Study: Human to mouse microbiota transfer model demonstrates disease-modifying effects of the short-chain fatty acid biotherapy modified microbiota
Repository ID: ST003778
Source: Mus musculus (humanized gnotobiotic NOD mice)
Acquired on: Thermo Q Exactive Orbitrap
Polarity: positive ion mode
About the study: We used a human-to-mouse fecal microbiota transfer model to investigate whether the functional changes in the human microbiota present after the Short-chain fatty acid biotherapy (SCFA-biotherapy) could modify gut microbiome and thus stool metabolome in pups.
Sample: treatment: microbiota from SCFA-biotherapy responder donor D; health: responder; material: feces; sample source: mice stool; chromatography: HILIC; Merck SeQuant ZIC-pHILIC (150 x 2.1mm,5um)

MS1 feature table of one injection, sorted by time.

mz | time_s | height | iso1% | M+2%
441.3374 | 204 | 1.7e6 | - | -
559.3865 | 204 | 1.5e6 | - | -
151.0761 | 204 | 1.4e6 | - | -
435.3474 | 204 | 1.3e6 | 38 | -
396.3114 | 204 | 2.8e6 | 31 | -
441.3016 | 204 | 1.5e6 | - | -
405.3012 | 204 | 1.3e6 | - | -
736.5906 | 205 | 2.8e6 | 47 | -
199.1699 | 205 | 1.9e6 | - | -
485.2880 | 205 | 1.4e6 | - | -
537.2866 | 206 | 4.3e6 | 45 | -
403.2846 | 206 | 3.5e6 | - | -
344.2799 | 206 | 2.4e6 | 31 | -
441.2628 | 206 | 1.6e6 | - | -
397.2161 | 206 | 1.6e6 | - | -
264.2408 | 206 | 1.4e6 | - | -
401.2667 | 206 | 1.4e6 | - | -
476.3401 | 206 | 1.2e6 | - | -
467.2775 | 207 | 4.3e6 | 23 | -
734.5763 | 207 | 3.8e6 | - | -
487.1942 | 207 | 1.9e6 | - | -
680.5244 | 207 | 1.7e6 | - | -
475.3423 | 207 | 1.4e6 | - | -
327.2327 | 208 | 4.9e6 | - | -
946.5291 | 208 | 3.2e6 | 60 | -
231.1384 | 208 | 3.1e6 | 20 | -
849.4745 | 208 | 3.0e6 | - | -
462.3614 | 208 | 1.6e6 | - | -
740.3341 | 208 | 1.1e6 | - | -
597.3292 | 209 | 5.2e6 | 34 | -
455.2782 | 209 | 3.7e6 | - | -
695.3076 | 209 | 3.6e6 | - | -
380.1897 | 209 | 2.8e6 | - | -
388.3064 | 209 | 2.3e6 | 40 | -
411.1952 | 209 | 2.1e6 | - | -
245.2269 | 209 | 1.8e6 | - | -
409.3310 | 209 | 1.6e6 | - | -
343.2273 | 209 | 1.4e6 | - | -
696.5414 | 209 | 1.4e6 | - | -
380.1528 | 209 | 1.3e6 | - | -
347.3161 | 209 | 1.2e6 | - | -
307.2273 | 209 | 1.1e6 | - | -
219.1749 | 210 | 4.3e6 | - | -
394.1689 | 210 | 4.3e6 | 24 | -
329.2489 | 210 | 2.8e6 | - | -
265.2534 | 210 | 1.9e6 | - | -
423.3284 | 210 | 1.9e6 | - | -
638.3023 | 210 | 1.6e6 | - | -
366.1741 | 210 | 1.4e6 | - | -
376.2594 | 210 | 1.4e6 | - | -
746.4646 | 210 | 1.4e6 | 67 | -
365.2689 | 210 | 1.2e6 | - | -
485.1787 | 210 | 1.2e6 | - | -
518.3304 | 210 | 1.2e6 | - | -
569.3370 | 211 | 4.0e6 | - | -
328.3218 | 211 | 2.7e6 | - | -
654.2977 | 211 | 1.9e6 | - | -
313.2736 | 211 | 1.9e6 | - | -
372.2909 | 211 | 1.6e6 | - | -
393.2859 | 212 | 5.4e6 | - | -
326.3062 | 212 | 5.2e6 | 23 | -
394.2944 | 212 | 3.7e6 | - | -
552.2668 | 212 | 3.5e6 | 40 | -
680.4801 | 212 | 3.5e6 | - | -
312.2538 | 212 | 3.4e6 | 29 | -
271.2274 | 212 | 2.9e6 | - | -
325.2379 | 212 | 2.1e6 | - | -
298.2734 | 212 | 2.0e6 | - | -
850.4785 | 212 | 1.6e6 | - | -
294.2150 | 212 | 1.6e6 | - | -
660.5052 | 212 | 1.5e6 | 48 | -
379.2851 | 212 | 1.5e6 | - | -
301.2743 | 212 | 1.4e6 | - | -
301.2165 | 212 | 1.4e6 | - | -
380.2805 | 212 | 1.2e6 | - | -
370.2955 | 213 | 6.1e6 | - | -
331.2670 | 213 | 2.2e6 | - | -
378.2654 | 213 | 2.0e6 | - | -
369.2635 | 213 | 1.9e6 | - | -
279.1593 | 213 | 1.6e6 | - | -
288.2540 | 213 | 1.5e6 | - | -
386.2910 | 213 | 1.2e6 | - | -
378.1739 | 213 | 5.6e6 | - | -
545.3351 | 213 | 4.7e6 | - | -
526.3151 | 213 | 1.9e6 | - | -
570.3393 | 213 | 1.4e6 | - | -
599.3415 | 213 | 1.3e6 | - | -
790.9918 | 213 | 1.2e6 | - | -
488.9796 | 213 | 1.2e6 | - | -
283.2824 | 214 | 3.6e6 | - | -
568.2599 | 214 | 2.8e6 | - | -
525.3098 | 214 | 1.9e6 | - | -
364.3425 | 214 | 1.4e6 | - | -
351.2531 | 215 | 4.6e6 | - | -
768.4764 | 215 | 1.4e6 | - | -
702.9391 | 215 | 1.2e6 | - | -
325.2936 | 216 | 3.7e6 | - | -
354.2725 | 216 | 2.4e6 | - | -
503.1892 | 216 | 2.0e6 | - | -
614.3861 | 216 | 1.8e6 | - | -
371.2990 | 216 | 1.6e6 | - | -
220.1783 | 216 | 1.1e6 | - | -
413.2109 | 217 | 4.8e6 | 35 | 71
399.1965 | 217 | 2.8e6 | - | -
216.1470 | 217 | 1.9e6 | - | -
514.2910 | 217 | 1.7e6 | - | -
546.3384 | 217 | 1.5e6 | - | -
173.1177 | 217 | 1.2e6 | - | -
363.2533 | 217 | 1.1e6 | - | -
328.2498 | 218 | 3.3e6 | - | -
404.3013 | 218 | 1.4e6 | - | -
155.1070 | 218 | 1.3e6 | - | -
256.2640 | 219 | 3.7e6 | - | -
543.2823 | 219 | 3.1e6 | 38 | -
296.2581 | 219 | 2.3e6 | - | -
295.1917 | 219 | 2.2e6 | - | -
322.2745 | 219 | 1.9e6 | - | -
417.2972 | 219 | 1.7e6 | - | -
459.3477 | 219 | 1.5e6 | - | -
474.3010 | 219 | 1.4e6 | - | -
416.2157 | 219 | 1.3e6 | - | -
482.4042 | 219 | 1.3e6 | - | -
247.1543 | 219 | 1.3e6 | - | -
361.2383 | 219 | 1.1e6 | - | -
313.2380 | 220 | 5.5e6 | - | -
364.1580 | 220 | 5.4e6 | 21 | -
300.2900 | 220 | 5.2e6 | - | -
547.3502 | 220 | 4.4e6 | 41 | -
384.1844 | 220 | 2.9e6 | - | -
261.2217 | 220 | 2.7e6 | - | -
592.3727 | 220 | 1.6e6 | - | -
527.2865 | 220 | 1.4e6 | - | -
488.2399 | 221 | 6.3e6 | 25 | -
466.2287 | 221 | 6.2e6 | 23 | -
410.1636 | 221 | 2.3e6 | - | -
396.2747 | 221 | 2.0e6 | - | -
382.1687 | 221 | 1.7e6 | - | -
696.3111 | 221 | 1.7e6 | - | -
473.3272 | 221 | 1.5e6 | - | -
680.4237 | 221 | 1.4e6 | - | -
313.2011 | 221 | 1.3e6 | - | -
644.5187 | 221 | 1.2e6 | - | -
236.1134 | 222 | 4.5e6 | - | -
702.4070 | 222 | 2.5e6 | - | -
458.2289 | 222 | 1.2e6 | - | -
304.2488 | 223 | 4.8e6 | - | -
334.2962 | 223 | 3.3e6 | 22 | -
555.2819 | 223 | 2.2e6 | - | -
277.1807 | 223 | 2.1e6 | - | -
724.4507 | 223 | 1.8e6 | 60 | -
149.0237 | 223 | 1.7e6 | - | -
371.2792 | 223 | 1.5e6 | - | -
223.1699 | 223 | 1.5e6 | - | -
123.1171 | 223 | 1.3e6 | - | -
159.0656 | 223 | 1.2e6 | - | -
647.5090 | 223 | 1.2e6 | - | -
177.0551 | 223 | 1.1e6 | - | -
586.2945 | 223 | 2.9e6 | - | -
275.2009 | 223 | 2.2e6 | - | -
492.2986 | 223 | 1.8e6 | - | -
559.3133 | 223 | 1.7e6 | - | -
352.2547 | 223 | 1.5e6 | - | -
284.2955 | 224 | 4.1e6 | - | -
431.3146 | 224 | 2.9e6 | - | -
666.4590 | 224 | 2.1e6 | - | -
269.2117 | 224 | 1.9e6 | - | -
636.4005 | 224 | 1.8e6 | 50 | -
658.4119 | 224 | 1.6e6 | 92 | -
533.0061 | 224 | 1.4e6 | 117 | -
314.3059 | 224 | 1.2e6 | - | -
508.3679 | 224 | 1.1e6 | - | -
557.2973 | 225 | 4.5e6 | 30 | -
498.2848 | 225 | 2.1e6 | - | -
501.3076 | 225 | 1.7e6 | - | -
308.2222 | 225 | 1.5e6 | - | -
394.2605 | 225 | 1.3e6 | - | -
509.2921 | 226 | 1.3e6 | - | -
456.3192 | 226 | 1.3e6 | - | -
602.3101 | 226 | 1.3e6 | - | -
476.2400 | 226 | 1.2e6 | - | -
482.2244 | 227 | 2.7e6 | - | -
541.2659 | 227 | 2.6e6 | - | -
287.2222 | 227 | 2.5e6 | - | -
563.3097 | 227 | 1.4e6 | - | -
484.2680 | 228 | 4.0e6 | - | -
554.3426 | 228 | 1.4e6 | - | -
396.1481 | 229 | 2.8e6 | - | -
550.3421 | 229 | 2.4e6 | - | -
379.1721 | 229 | 1.6e6 | - | -
109.1014 | 230 | 1.3e6 | - | -
158.1544 | 231 | 2.8e6 | - | -
319.1907 | 231 | 2.4e6 | - | -
460.2444 | 231 | 1.9e6 | - | -
551.3070 | 231 | 1.5e6 | - | -
358.1320 | 231 | 1.4e6 | - | -
462.2602 | 232 | 4.9e6 | - | -
280.2637 | 232 | 3.8e6 | - | -
553.3399 | 232 | 3.0e6 | - | -
633.3527 | 232 | 2.1e6 | - | -
286.2746 | 232 | 1.4e6 | - | -
452.3740 | 232 | 1.4e6 | - | -
570.3587 | 232 | 2.0e6 | - | -
379.2477 | 232 | 1.6e6 | - | -
414.1946 | 233 | 1.8e6 | - | -
870.5198 | 233 | 1.4e6 | - | -
528.3073 | 233 | 1.2e6 | - | -
380.1919 | 234 | 6.3e6 | 23 | -
524.3712 | 234 | 4.2e6 | - | -
363.1654 | 234 | 4.2e6 | - | -
316.3212 | 234 | 2.6e6 | - | -
464.2403 | 234 | 1.6e6 | - | -
740.4637 | 234 | 1.5e6 | - | -
370.2598 | 234 | 1.2e6 | - | -
561.2921 | 235 | 3.0e6 | 36 | -
151.0969 | 235 | 2.8e6 | - | -
268.2274 | 235 | 2.3e6 | - | -
445.2901 | 235 | 1.7e6 | - | -
301.2933 | 235 | 1.6e6 | - | -
828.5145 | 235 | 1.5e6 | - | -
467.3036 | 235 | 1.4e6 | - | -
358.2697 | 235 | 1.2e6 | - | -
329.2321 | 236 | 1.1e6 | - | -
525.2724 | 237 | 3.1e6 | - | -
392.2184 | 237 | 2.2e6 | - | -
587.3060 | 237 | 2.1e6 | - | -
303.2305 | 237 | 1.7e6 | - | -
341.2110 | 237 | 1.2e6 | - | -
228.1963 | 238 | 4.2e6 | 26 | -
412.2702 | 238 | 2.0e6 | - | -
544.3416 | 238 | 1.6e6 | - | -
343.2846 | 238 | 1.5e6 | - | -
463.2632 | 238 | 1.4e6 | - | -
378.2361 | 238 | 1.3e6 | - | -
428.2180 | 238 | 1.2e6 | - | -
568.3413 | 239 | 6.1e6 | - | -
289.2379 | 239 | 2.4e6 | - | -
412.1796 | 239 | 2.3e6 | - | -
436.2447 | 239 | 1.9e6 | - | -
487.3425 | 239 | 1.6e6 | - | -
400.1791 | 239 | 1.2e6 | - | -
872.5391 | 239 | 1.2e6 | - | -
247.1544 | 239 | 1.1e6 | - | -
504.3694 | 240 | 1.7e6 | - | -
784.4893 | 240 | 1.5e6 | - | -
408.3117 | 240 | 1.4e6 | - | -
476.2747 | 240 | 1.2e6 | - | -
289.2934 | 241 | 1.7e6 | - | -
285.2987 | 241 | 1.2e6 | - | -
487.2564 | 241 | 1.2e6 | - | -
363.1944 | 242 | 1.9e6 | - | -
608.3867 | 242 | 1.6e6 | - | -
614.8871 | 242 | 1.5e6 | - | -
374.3242 | 242 | 1.2e6 | - | -
234.1487 | 242 | 4.6e6 | - | -
478.2935 | 242 | 4.2e6 | 33 | -
478.2561 | 242 | 3.4e6 | 36 | -
357.2633 | 242 | 1.8e6 | - | -
249.1490 | 242 | 1.5e6 | - | -
615.3406 | 242 | 1.4e6 | - | -
344.2567 | 243 | 2.2e6 | - | -
253.2167 | 243 | 2.1e6 | - | -
391.2855 | 243 | 2.0e6 | - | -
305.2495 | 243 | 1.7e6 | - | -
696.4366 | 243 | 1.6e6 | - | -
652.4130 | 243 | 1.6e6 | - | -
573.2938 | 243 | 1.6e6 | - | -
498.3459 | 243 | 1.4e6 | - | -
339.2533 | 244 | 2.8e6 | - | -
271.2274 | 244 | 2.7e6 | - | -
264.1810 | 244 | 1.6e6 | - | -
525.3767 | 244 | 1.6e6 | - | -
680.9259 | 244 | 1.2e6 | - | -
333.2640 | 245 | 5.0e6 | - | -
480.3093 | 245 | 4.4e6 | - | -
163.1333 | 245 | 2.8e6 | - | -
246.1703 | 245 | 1.4e6 | - | -
533.2957 | 246 | 5.6e6 | 42 | -
424.2821 | 246 | 2.1e6 | - | -
374.2295 | 246 | 1.9e6 | - | -
492.2354 | 247 | 2.7e6 | - | -
304.2848 | 247 | 2.1e6 | - | -
542.3258 | 247 | 1.4e6 | - | -
893.5624 | 247 | 1.3e6 | - | -
351.2167 | 247 | 1.2e6 | - | -
452.2760 | 248 | 1.3e6 | - | -
289.2133 | 248 | 1.3e6 | - | -
337.2373 | 249 | 2.5e6 | - | -
323.2587 | 249 | 2.1e6 | - | -
355.2486 | 249 | 1.8e6 | - | -
429.2687 | 249 | 1.2e6 | - | -
422.3099 | 250 | 4.8e6 | 27 | -
497.3465 | 250 | 4.6e6 | - | -
652.3647 | 250 | 3.8e6 | - | -
564.3594 | 250 | 2.1e6 | - | -
335.2222 | 250 | 1.5e6 | - | -
353.2324 | 251 | 1.8e6 | - | -
471.2813 | 251 | 1.5e6 | - | -
226.1806 | 251 | 1.3e6 | - | -
379.1627 | 251 | 1.2e6 | - | -
702.4072 | 251 | 1.2e6 | - | -
370.1674 | 251 | 1.2e6 | - | -
341.2689 | 251 | 2.4e6 | - | -
325.2742 | 251 | 2.3e6 | - | -
321.2428 | 251 | 2.1e6 | - | -
441.2024 | 251 | 1.8e6 | - | -
481.3125 | 251 | 1.3e6 | - | -
396.2131 | 251 | 1.3e6 | - | -
313.1768 | 251 | 1.3e6 | - | -
331.2667 | 251 | 1.2e6 | - | -
423.3623 | 252 | 2.7e6 | - | -
359.2224 | 252 | 1.6e6 | - | -
377.2316 | 252 | 1.6e6 | - | -
264.2409 | 252 | 1.3e6 | - | -
489.3577 | 252 | 1.1e6 | - | -
482.3610 | 253 | 3.9e6 | - | -
307.2637 | 253 | 2.0e6 | - | -
430.2797 | 253 | 1.3e6 | - | -
325.1513 | 253 | 1.2e6 | - | -
347.2620 | 253 | 1.2e6 | - | -
505.2670 | 254 | 2.9e6 | - | -
476.3077 | 254 | 2.1e6 | - | -
244.1911 | 254 | 1.8e6 | - | -
531.3133 | 254 | 1.5e6 | - | -
414.2598 | 254 | 1.3e6 | - | -
482.3250 | 254 | 1.2e6 | - | -
489.2408 | 255 | 1.3e6 | - | -
370.2337 | 255 | 1.3e6 | - | -
480.3441 | 255 | 1.2e6 | - | -
523.3606 | 256 | 2.8e6 | - | -
567.3193 | 256 | 1.7e6 | - | -
118.0653 | 256 | 1.3e6 | - | -
553.2948 | 257 | 1.7e6 | - | -
442.3776 | 258 | 3.6e6 | 24 | -
680.5188 | 258 | 1.9e6 | - | -
330.2392 | 258 | 1.3e6 | - | -
411.3300 | 259 | 2.1e6 | - | -
410.2908 | 259 | 1.6e6 | - | -
570.3546 | 259 | 1.3e6 | - | -
376.2235 | 260 | 3.2e6 | - | -
432.2806 | 260 | 2.0e6 | - | -
146.1179 | 261 | 1.7e6 | - | -
359.2793 | 261 | 1.7e6 | - | -
624.4483 | 261 | 1.3e6 | - | -
172.1337 | 261 | 1.2e6 | - | -
305.1872 | 262 | 3.5e6 | - | -
438.2987 | 262 | 1.7e6 | - | -
459.3827 | 262 | 1.6e6 | - | -
388.2539 | 262 | 1.3e6 | - | -
575.3082 | 263 | 1.7e6 | - | -
180.1022 | 264 | 2.5e6 | - | -
592.3225 | 266 | 6.2e6 | - | -
535.3295 | 266 | 1.4e6 | - | -
457.3344 | 266 | 1.3e6 | - | -
303.1707 | 267 | 5.4e6 | 20 | -
456.3318 | 267 | 2.0e6 | - | -
561.3299 | 267 | 1.8e6 | - | -
253.2166 | 267 | 1.2e6 | - | -
344.2274 | 267 | 1.1e6 | - | -
519.2823 | 268 | 1.6e6 | - | -
471.3464 | 269 | 3.2e6 | - | -
473.3634 | 269 | 2.6e6 | - | -
375.2739 | 269 | 2.2e6 | - | -
444.2961 | 269 | 1.9e6 | - | -
491.3738 | 269 | 1.7e6 | - | -
373.2585 | 269 | 1.6e6 | - | -
440.3610 | 269 | 1.2e6 | - | -
455.3499 | 270 | 2.7e6 | - | -
518.3495 | 270 | 1.2e6 | - | -
879.5480 | 270 | 1.2e6 | - | -
343.2841 | 270 | 1.1e6 | - | -
494.3231 | 270 | 1.2e6 | - | -
412.2433 | 271 | 2.7e6 | - | -
395.2432 | 271 | 1.4e6 | - | -
191.0922 | 272 | 2.9e6 | - | -
439.3573 | 272 | 2.8e6 | - | -
342.2399 | 272 | 1.8e6 | - | -
173.0813 | 272 | 1.2e6 | - | -
410.2550 | 272 | 1.2e6 | - | -
456.2986 | 273 | 1.8e6 | - | -
213.1491 | 273 | 1.8e6 | - | -
370.2595 | 273 | 1.2e6 | - | -
253.0711 | 274 | 1.9e6 | - | -
943.5261 | 274 | 1.6e6 | 71 | -
350.1724 | 274 | 1.2e6 | - | -
432.1658 | 274 | 1.2e6 | - | -
621.3136 | 275 | 5.0e6 | 38 | -
428.2652 | 275 | 4.5e6 | - | -
300.2023 | 275 | 2.7e6 | - | -
361.2950 | 275 | 2.5e6 | - | -
442.2834 | 275 | 2.5e6 | 28 | -
478.2531 | 275 | 1.9e6 | - | -
430.3166 | 275 | 1.8e6 | - | -
125.0365 | 276 | 3.6e6 | - | -
114.0915 | 276 | 2.0e6 | - | -
473.2137 | 276 | 1.6e6 | - | -
346.2588 | 277 | 4.3e6 | - | -
350.1239 | 277 | 1.5e6 | - | -
320.1495 | 277 | 1.2e6 | - | -
416.1705 | 278 | 3.8e6 | 41 | -
255.0869 | 278 | 3.1e6 | - | -
